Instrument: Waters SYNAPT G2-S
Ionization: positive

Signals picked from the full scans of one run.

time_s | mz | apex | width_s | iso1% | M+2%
134 | 142.952 | 1.3e2 | 8 | - | -
134 | 136.070 | 1.2e2 | 9 | - | -
134 | 136.925 | 2.8e2 | 11 | - | -
134 | 202.893 | 1.3e2 | 12 | - | -
136 | 192.935 | 2.4e2 | 17 | - | -
136 | 124.967 | 8.5e1 | 9 | - | -
137 | 149.018 | 3.0e2 | 7 | - | -
137 | 140.997 | 2.7e2 | 21 | - | -
137 | 114.963 | 1.8e2 | 22 | - | -
137 | 213.885 | 1.2e2 | 23 | - | -
137 | 135.075 | 1.2e2 | 8 | - | -
138 | 118.080 | 2.0e2 | 20 | - | -
138 | 279.865 | 2.0e2 | 7 | - | -
138 | 236.935 | 1.5e2 | 22 | - | -
138 | 368.275 | 1.1e2 | 13 | - | -
141 | 104.001 | 4.0e2 | 5 | - | -
141 | 312.326 | 2.6e2 | 7 | - | -
141 | 184.879 | 2.3e2 | 11 | - | -
141 | 219.932 | 1.9e2 | 16 | - | -
141 | 133.921 | 1.8e2 | 14 | - | -
141 | 171.973 | 1.0e2 | 16 | - | -
142 | 301.078 | 3.6e2 | 12 | - | -
142 | 199.147 | 1.8e2 | 13 | - | -
142 | 384.268 | 1.7e2 | 9 | - | -
142 | 177.123 | 2.0e2 | 7 | - | -
142 | 258.885 | 1.6e2 | 11 | - | -
142 | 302.082 | 1.3e2 | 11 | - | -
142 | 158.969 | 1.3e2 | 26 | - | -
142 | 150.910 | 1.2e2 | 9 | - | -
143 | 110.002 | 2.1e2 | 9 | - | -
143 | 181.118 | 6.9e1 | 8 | - | -
144 | 230.886 | 4.4e2 | 47 | - | -
144 | 142.957 | 2.9e2 | 5 | - | -
144 | 268.909 | 2.5e2 | 15 | - | -
144 | 162.931 | 1.3e2 | 55 | - | -
146 | 214.915 | 4.3e2 | 6 | - | -
146 | 195.909 | 2.8e2 | 8 | - | -
146 | 246.860 | 1.9e2 | 36 | - | -
146 | 156.956 | 1.6e2 | 18 | - | -
146 | 223.902 | 1.5e2 | 7 | - | -
